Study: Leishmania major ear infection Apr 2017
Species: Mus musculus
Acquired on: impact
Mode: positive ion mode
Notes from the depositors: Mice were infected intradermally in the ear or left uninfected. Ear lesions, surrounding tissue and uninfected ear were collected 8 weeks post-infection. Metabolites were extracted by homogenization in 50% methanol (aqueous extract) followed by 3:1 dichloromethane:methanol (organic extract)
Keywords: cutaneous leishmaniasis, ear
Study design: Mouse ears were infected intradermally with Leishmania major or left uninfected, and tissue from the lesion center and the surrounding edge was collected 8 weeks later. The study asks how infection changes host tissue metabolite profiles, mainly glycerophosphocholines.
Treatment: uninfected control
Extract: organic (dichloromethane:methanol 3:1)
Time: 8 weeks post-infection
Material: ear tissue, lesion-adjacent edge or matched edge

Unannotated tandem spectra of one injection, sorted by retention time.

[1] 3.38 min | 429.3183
dominant (> 60 %): 429.3191
major (25–60 %): 311.2967
minor (5–25 %): 81.0768 133.0684 154.9432 184.0725 190.9669 210.9773 216.9817 312.3023

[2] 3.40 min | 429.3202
dominant (> 60 %): 429.3190
minor (5–25 %): 81.0768 86.1043 105.0727 131.0930 136.9374 172.9562 184.0756 277.0055 312.3022

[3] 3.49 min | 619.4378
dominant (> 60 %): 619.4373
minor (5–25 %): 86.1040 95.0917 125.0064 184.0771
trace (≤ 5 %): 98.9937 99.0485 264.2678 437.2387 439.3409

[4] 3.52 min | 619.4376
dominant (> 60 %): 619.4402
minor (5–25 %): 86.1036 88.0481 95.0922 184.0784 439.3485
trace (≤ 5 %): 119.0841 131.0936 166.0650 566.7729

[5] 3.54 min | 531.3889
dominant (> 60 %): 531.3862
minor (5–25 %): 81.0760 86.1029 91.0621 98.9912 105.0767 154.9429 184.0780 190.9757 228.9338

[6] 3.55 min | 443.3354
dominant (> 60 %): 443.3353
major (25–60 %): 86.1030
minor (5–25 %): 98.9910 136.9336 154.9504 180.9627 190.9674 225.0539
trace (≤ 5 %): 198.9717 216.9825

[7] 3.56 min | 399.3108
dominant (> 60 %): 399.3077
minor (5–25 %): 86.1027 125.0042 136.9362 154.9472 172.9579 190.9713 271.1336 357.2445 379.1439

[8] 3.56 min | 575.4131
dominant (> 60 %): 575.4110
minor (5–25 %): 157.0239 184.0778
trace (≤ 5 %): 81.0749 85.0322 85.0770 105.1165 199.1420 212.9861 379.4012

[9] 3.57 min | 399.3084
dominant (> 60 %): 399.3048
minor (5–25 %): 86.1040 107.0904 110.9811 154.9472 163.0120 172.9521 180.9634 184.0791 190.9666

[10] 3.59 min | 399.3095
dominant (> 60 %): 399.3097
minor (5–25 %): 85.1102 86.1038 154.9475 190.9678 198.9718 313.2061 331.2178 337.2097 379.2616

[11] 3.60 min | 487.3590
dominant (> 60 %): 487.3626
minor (5–25 %): 83.0918 84.0516 95.0943 98.9885 154.9453 172.9542 173.0164 190.9675 256.0529

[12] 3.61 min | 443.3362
dominant (> 60 %): 443.3360
minor (5–25 %): 86.1027 98.9897 104.1135 136.9406 154.9413 190.9653 198.9700 207.0232 216.9799

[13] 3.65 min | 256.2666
dominant (> 60 %): 256.2645
minor (5–25 %): 74.9363 88.0829 93.0761 97.0648 151.9451 198.9242 235.9438 243.0161 252.9531

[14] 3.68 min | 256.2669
dominant (> 60 %): 256.2664
minor (5–25 %): 90.9772 102.0948 103.1020 190.0041 192.9171 230.8899 234.9438 249.9531 252.9547

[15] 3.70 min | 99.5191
dominant (> 60 %): 97.0155
major (25–60 %): 88.0098
minor (5–25 %): 76.9347 90.0058 97.9997
trace (≤ 5 %): 92.9597 95.9582 98.0137

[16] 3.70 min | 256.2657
dominant (> 60 %): 256.2640
major (25–60 %): 252.9539
minor (5–25 %): 84.9653 116.9767 143.9780 149.9469 170.9632 179.1013 228.8978 235.8946

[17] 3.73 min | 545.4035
dominant (> 60 %): 545.4041
minor (5–25 %): 86.1042 88.0938 95.0896 104.1152 125.0070 184.0774 294.7753 311.1933 329.2029

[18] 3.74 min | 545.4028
dominant (> 60 %): 545.4086
minor (5–25 %): 86.1052 98.9918 105.0770 128.9943 184.0781 190.9699 206.1003 214.9640 247.0892

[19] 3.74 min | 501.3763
dominant (> 60 %): 501.3752
minor (5–25 %): 86.1059 95.0956 136.9371 184.0856 190.9677 208.9591 218.9857 284.3155 339.2396

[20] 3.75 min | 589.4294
dominant (> 60 %): 589.4297
minor (5–25 %): 110.0572 116.9920 172.9481 184.0758 311.1977 329.2001 340.2274 477.3964 506.3688

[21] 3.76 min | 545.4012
dominant (> 60 %): 545.4053
minor (5–25 %): 81.0755 84.0969 86.0952 88.0494 95.0950 115.9710 172.9530 184.0704 228.9848

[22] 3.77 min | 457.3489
dominant (> 60 %): 457.3493
major (25–60 %): 172.9541
minor (5–25 %): 79.0611 110.1092 136.9308 163.0216 184.0772 190.9672 414.2531 425.3414

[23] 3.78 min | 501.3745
dominant (> 60 %): 501.3800
minor (5–25 %): 86.1029 104.1115 146.1051 154.9469 190.9678 227.9703 250.2651 329.1979 369.8218

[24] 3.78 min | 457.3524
dominant (> 60 %): 457.3508
minor (5–25 %): 81.0752 125.0034 136.9360 154.9469 172.9606 183.0542 190.9578 200.0113 311.1939

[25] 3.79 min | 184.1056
dominant (> 60 %): 116.9785
major (25–60 %): 105.0489
minor (5–25 %): 84.9664 114.9556 116.0611 126.9709 132.9617 137.9741 142.9885 174.9755

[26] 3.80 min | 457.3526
dominant (> 60 %): 457.3509
major (25–60 %): 172.9590
minor (5–25 %): 86.1045 136.9346 136.9794 154.9476 155.0080 180.9622 190.9647 228.9821

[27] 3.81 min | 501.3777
dominant (> 60 %): 501.3816
major (25–60 %): 86.1048
minor (5–25 %): 98.9911 159.0413 173.0991 184.0783 190.9677 228.9183 277.0069 498.3320

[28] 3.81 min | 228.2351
dominant (> 60 %): 118.9737 228.2371
major (25–60 %): 84.0871 125.9693
minor (5–25 %): 86.1015 100.0855 105.0518 119.9829 164.9257 210.2300

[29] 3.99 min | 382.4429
dominant (> 60 %): 382.4410
minor (5–25 %): 79.9178 116.9972 136.9384 154.9449 159.1255 182.0321 190.9644 197.9923 253.0523

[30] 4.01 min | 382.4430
dominant (> 60 %): 382.4430
minor (5–25 %): 136.9348 154.9472 190.9686 208.9778 229.9842 310.8784 313.1958 331.2154 334.2350

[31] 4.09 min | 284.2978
dominant (> 60 %): 284.2976
major (25–60 %): 88.0832 172.9552
minor (5–25 %): 74.9442 100.0806 100.1220 102.0957 136.9345 190.9703 240.8757

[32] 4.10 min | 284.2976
dominant (> 60 %): 284.2970
minor (5–25 %): 88.0833 88.9567 98.9834 102.0983 136.0931 136.9275 210.9294 262.9175 269.9179

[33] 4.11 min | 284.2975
dominant (> 60 %): 284.2961
minor (5–25 %): 88.0829 115.9677 136.9301 154.9487 190.9707 210.8798 242.8932 268.3161
trace (≤ 5 %): 106.0802

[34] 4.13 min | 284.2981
dominant (> 60 %): 284.2968
minor (5–25 %): 81.0778 83.0968 88.0835 102.1023 117.0761 118.9241 126.0011 142.1273 213.9198

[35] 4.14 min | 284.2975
dominant (> 60 %): 284.2984
major (25–60 %): 88.0817
minor (5–25 %): 89.0844 102.0918 127.0200 133.0802 192.9128 210.8874 210.9288 262.9221

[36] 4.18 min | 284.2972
dominant (> 60 %): 284.2958
minor (5–25 %): 76.0325 79.0266 81.0766 88.0779 113.0633 131.0926 233.8927 243.2456 268.9001

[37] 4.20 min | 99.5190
dominant (> 60 %): 97.0155
major (25–60 %): 88.0101 98.0134
minor (5–25 %): 74.9433 76.9393 87.0095 88.0264 92.9498 94.0061

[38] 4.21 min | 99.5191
dominant (> 60 %): 88.0114 97.0160
major (25–60 %): 88.0298 89.0107 98.0126
minor (5–25 %): 92.9518 94.9484 96.0151 97.0796

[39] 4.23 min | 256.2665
dominant (> 60 %): 256.2671
major (25–60 %): 84.0906
minor (5–25 %): 81.0670 82.0720 146.0677 179.9333 208.9117 234.9436 239.9418 252.9496

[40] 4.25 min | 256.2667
dominant (> 60 %): 256.2689
minor (5–25 %): 75.9546 84.0717 84.0880 98.1000 133.0037 133.9831 234.9419 238.2614 252.9444

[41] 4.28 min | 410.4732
dominant (> 60 %): 410.4737
minor (5–25 %): 86.1038 125.0041 184.0769 190.9706
trace (≤ 5 %): 81.0771 85.1085 136.9351 337.2074 339.2250

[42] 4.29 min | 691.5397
dominant (> 60 %): 184.0773
major (25–60 %): 86.1039
minor (5–25 %): 125.0053 185.0794
trace (≤ 5 %): 104.1153

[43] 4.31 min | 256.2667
dominant (> 60 %): 256.2662
major (25–60 %): 84.0883
minor (5–25 %): 83.0917 88.0822 117.8383 158.9924 169.0247 233.9161 234.9448 252.9534

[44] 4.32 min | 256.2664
dominant (> 60 %): 256.2653
minor (5–25 %): 83.0925 84.0911 85.0908 112.1145 190.9565 213.9305 234.9401 238.2386 252.9546

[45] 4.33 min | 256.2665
dominant (> 60 %): 256.2668
minor (5–25 %): 84.0880 97.0950 115.9683 158.9309 176.1540 182.1945 226.1441 239.2608 252.9542

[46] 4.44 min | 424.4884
dominant (> 60 %): 424.4901
major (25–60 %): 198.9715
minor (5–25 %): 86.1020 105.0535 125.0067 136.9375 147.0063 184.0752 187.0302 190.9655

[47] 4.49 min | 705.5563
dominant (> 60 %): 184.0775
major (25–60 %): 86.1033 125.0052
minor (5–25 %): 185.0810
trace (≤ 5 %): 104.1133

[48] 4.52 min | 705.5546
dominant (> 60 %): 184.0773
major (25–60 %): 86.1034 125.0051
minor (5–25 %): 185.0812
trace (≤ 5 %): 104.1128

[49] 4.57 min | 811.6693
dominant (> 60 %): 184.0773
minor (5–25 %): 86.1035 125.0051 185.0796

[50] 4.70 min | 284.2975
dominant (> 60 %): 284.2966
major (25–60 %): 84.0850
minor (5–25 %): 91.0648 98.1014 132.9631 168.0317 168.0981 230.8648 249.2470 266.2984

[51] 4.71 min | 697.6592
dominant (> 60 %): 184.0759 360.3249
major (25–60 %): 86.1026
minor (5–25 %): 93.0745 104.1105 125.0059 185.0764 339.2946 361.3257
trace (≤ 5 %): 83.0922

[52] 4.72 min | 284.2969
dominant (> 60 %): 284.2971
minor (5–25 %): 83.0912 84.0867 93.0741 122.1022 185.0074 210.8909 231.9041 243.8864 266.2883

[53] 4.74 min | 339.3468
dominant (> 60 %): 81.0775 83.0922
major (25–60 %): 86.0679 93.0759 95.0912 97.1085 105.0754 114.0968 121.1071 339.3504

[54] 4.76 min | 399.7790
dominant (> 60 %): 86.1054 180.9586 216.9796 264.2684
major (25–60 %): 81.0759 104.1128 118.9266 172.9566 184.0755 198.9728

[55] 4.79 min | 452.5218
dominant (> 60 %): 452.5196
minor (5–25 %): 118.9281 125.0069 172.9548 190.9668 252.2886 415.8114
trace (≤ 5 %): 228.9800 242.3053 429.2426

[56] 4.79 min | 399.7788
dominant (> 60 %): 154.9487 184.0772 216.9840
major (25–60 %): 79.0619 136.9354 180.9608 190.9705 198.9692 252.1527 264.2690

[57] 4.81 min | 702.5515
dominant (> 60 %): 184.0769
minor (5–25 %): 86.1036 125.0053 250.2564

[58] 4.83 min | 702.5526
dominant (> 60 %): 184.0771
major (25–60 %): 86.1029
minor (5–25 %): 125.0049 185.0799
trace (≤ 5 %): 104.1127 250.2574

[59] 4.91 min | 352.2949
dominant (> 60 %): 184.0769
major (25–60 %): 86.1025 98.9904 125.0043 264.2706
minor (5–25 %): 82.0719 83.0919 96.0891 250.2552 265.2712

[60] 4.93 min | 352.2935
dominant (> 60 %): 125.0049 184.0765 264.2702
major (25–60 %): 86.1050
minor (5–25 %): 82.0721 83.0746 124.8799 124.9794 185.0826 186.0802

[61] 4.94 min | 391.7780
dominant (> 60 %): 86.1037 198.9730 216.9819
major (25–60 %): 104.1168 105.0515 172.9559 180.9593 184.0779 362.2599 371.2639

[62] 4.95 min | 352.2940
dominant (> 60 %): 184.0762
major (25–60 %): 86.1038 125.0053 264.2757
minor (5–25 %): 79.0617 82.0714 95.0955 96.0864 98.9899 265.2702

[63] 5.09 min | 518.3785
dominant (> 60 %): 249.0709 361.1946
major (25–60 %): 305.1320 417.2580
minor (5–25 %): 173.0416 184.0788 250.0715 362.1992 418.2541 473.3194

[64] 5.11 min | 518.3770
dominant (> 60 %): 249.0697 361.1955
major (25–60 %): 305.1334 417.2519 473.3152
minor (5–25 %): 173.0370 250.0735 306.1318 362.1992 418.2692

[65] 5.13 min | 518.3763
dominant (> 60 %): 249.0704 305.1315 361.1927
major (25–60 %): 417.2572
minor (5–25 %): 173.0450 250.0715 306.1358 362.1993 418.2681 473.3159

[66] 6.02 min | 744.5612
dominant (> 60 %): 184.0774
minor (5–25 %): 86.1035 125.0050 185.0806 603.5339
trace (≤ 5 %): 81.0773 83.0919 95.0924 601.5215 604.5409

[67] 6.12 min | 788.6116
dominant (> 60 %): 184.0772
major (25–60 %): 86.1036
minor (5–25 %): 125.0051 185.0802

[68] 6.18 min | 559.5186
dominant (> 60 %): 559.5170
minor (5–25 %): 95.0793 254.2879 284.3020 515.2193
trace (≤ 5 %): 149.1017 200.9289 233.1561 254.2477 300.2372

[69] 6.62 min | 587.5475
dominant (> 60 %): 587.5518
minor (5–25 %): 105.0685 123.0860 250.0627 250.2492 282.2825 283.2824 284.2895 539.5295
trace (≤ 5 %): 216.2726

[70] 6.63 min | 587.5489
dominant (> 60 %): 587.5491
minor (5–25 %): 282.2798 283.3057
trace (≤ 5 %): 256.1431 257.1185 281.2911 300.3005 542.9164 545.2926 569.1588

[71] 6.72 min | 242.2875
dominant (> 60 %): 242.2865
minor (5–25 %): 81.0782 95.0112 117.0760 224.1626 237.1074

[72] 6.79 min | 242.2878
dominant (> 60 %): 242.2899
major (25–60 %): 133.0274
minor (5–25 %): 94.9994 113.0239 130.0493 159.0778 160.0924 171.0453 175.1034 223.1606

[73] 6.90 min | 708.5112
dominant (> 60 %): 327.0810 383.1412 439.2015 495.2672 607.3898
major (25–60 %): 496.2734 551.3304 663.4590
minor (5–25 %): 608.3956 664.4653

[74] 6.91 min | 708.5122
dominant (> 60 %): 327.0808 383.1425 439.2047 495.2667
major (25–60 %): 251.0491 496.2715 551.3272 607.3956 663.4545
minor (5–25 %): 384.1483

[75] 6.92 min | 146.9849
dominant (> 60 %): 123.9709
minor (5–25 %): 82.9448 91.0594 122.9754 133.9688
trace (≤ 5 %): 124.1617 134.9564

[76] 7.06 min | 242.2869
dominant (> 60 %): 242.2890
major (25–60 %): 129.0516
minor (5–25 %): 77.0125 79.0252 113.0266 133.0242 145.0455 149.0144 169.1009 213.1200

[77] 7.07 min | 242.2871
dominant (> 60 %): 242.2881
minor (5–25 %): 85.1116 94.0329 108.0783 108.8732 110.0766 129.0578 131.0242
trace (≤ 5 %): 113.0095

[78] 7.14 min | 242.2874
dominant (> 60 %): 242.2888
minor (5–25 %): 86.1081 95.0122 111.0404 113.0262 129.0373 129.0537 133.0278 147.0415 226.1072

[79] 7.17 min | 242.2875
dominant (> 60 %): 242.2879
minor (5–25 %): 81.0759 85.1097 113.0192 143.0801 147.0350 187.1164 205.1167 223.1689 224.1692

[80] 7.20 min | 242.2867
dominant (> 60 %): 242.2878
major (25–60 %): 129.0542
minor (5–25 %): 85.1069 113.0196 118.0352 130.0507 131.0330 156.0673 183.0702 196.1759

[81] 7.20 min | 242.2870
dominant (> 60 %): 242.2880
minor (5–25 %): 77.0125 85.1059 113.0228 115.0373 122.0721 130.0575 161.0564 167.1559 203.1020

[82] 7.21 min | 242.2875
dominant (> 60 %): 242.2879
minor (5–25 %): 80.0579 84.0298 85.1054 111.0932 113.0093 114.1399 129.0527 138.0940 145.0465

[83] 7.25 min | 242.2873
dominant (> 60 %): 242.2888
minor (5–25 %): 93.0748 111.0331 129.0539 130.0532 145.0492 147.0418
trace (≤ 5 %): 86.1110 95.0091 141.0668

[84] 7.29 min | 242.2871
dominant (> 60 %): 242.2894
minor (5–25 %): 85.1079 93.0770 111.0431 134.0771 137.0994 151.0734 186.0701 225.1049 225.1498

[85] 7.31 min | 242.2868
dominant (> 60 %): 242.2856
minor (5–25 %): 85.1067 90.9846 111.0403 119.0632 129.0515 149.1129 180.9384
trace (≤ 5 %): 145.0547 216.1217

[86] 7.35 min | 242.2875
dominant (> 60 %): 242.2896
minor (5–25 %): 85.1092 95.0214 110.0646 111.0417 131.0345 145.0417 153.1304 171.0810 226.1241

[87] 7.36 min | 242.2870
dominant (> 60 %): 242.2871
minor (5–25 %): 85.1094 95.0093 107.0673 111.0415 113.0185 129.0511 134.0235 156.0847

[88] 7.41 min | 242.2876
dominant (> 60 %): 242.2868
minor (5–25 %): 110.0502 129.0529 134.0784 146.0500 160.0932 216.1276
trace (≤ 5 %): 145.0412

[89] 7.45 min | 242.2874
dominant (> 60 %): 242.2876
minor (5–25 %): 77.0103 100.1157 129.0511 133.0256 133.1051 187.1084 202.0731
trace (≤ 5 %): 114.0154 116.9774

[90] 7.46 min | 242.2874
dominant (> 60 %): 242.2881
minor (5–25 %): 85.1076 108.0719 114.0322 129.0534 130.0630 131.0300 187.2290 223.1625

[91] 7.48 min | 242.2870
dominant (> 60 %): 242.2861
minor (5–25 %): 95.0044 109.0801 111.0426 113.0280 123.0801 129.0515 131.0304
trace (≤ 5 %): 145.0318 235.2236

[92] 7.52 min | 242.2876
dominant (> 60 %): 242.2851
major (25–60 %): 129.0536
minor (5–25 %): 75.0327 83.0919 113.0132 127.0374 131.0326 145.0457 174.0894 217.9204

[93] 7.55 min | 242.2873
dominant (> 60 %): 242.2889
minor (5–25 %): 85.1084 112.0453 113.0204 114.0281 127.0367 131.0561 156.0876 199.0540 205.1189

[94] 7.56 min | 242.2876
dominant (> 60 %): 242.2888
minor (5–25 %): 76.0282 82.0746 113.0194 123.1196 129.0533 131.0485 144.0494 159.0710 205.1009

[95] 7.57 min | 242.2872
dominant (> 60 %): 242.2881
major (25–60 %): 129.0547
minor (5–25 %): 85.1090 98.1007 112.0662 129.0342 131.0347 145.0501 200.0990

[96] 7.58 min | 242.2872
dominant (> 60 %): 242.2871
minor (5–25 %): 88.0825 93.0222 111.0441 113.0213 121.1114 129.0564 187.1296 205.1147 226.1465

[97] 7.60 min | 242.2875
dominant (> 60 %): 242.2883
minor (5–25 %): 85.1027 95.0136 107.0585 113.0227 126.1245 129.0514 147.0400 211.1165 213.1165

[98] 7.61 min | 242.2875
dominant (> 60 %): 242.2841
minor (5–25 %): 85.1111 113.0186 129.0496 131.0564 210.1388 223.1418
trace (≤ 5 %): 119.0330 200.0779

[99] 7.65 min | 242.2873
dominant (> 60 %): 242.2859
minor (5–25 %): 92.0555 95.0924 107.0568 113.0245 119.0293 167.1002 229.9001
trace (≤ 5 %): 160.0921 226.2195

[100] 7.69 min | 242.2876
dominant (> 60 %): 242.2882
major (25–60 %): 145.0447
minor (5–25 %): 85.1079 113.0225 147.0421 160.0915 203.1174 223.1625
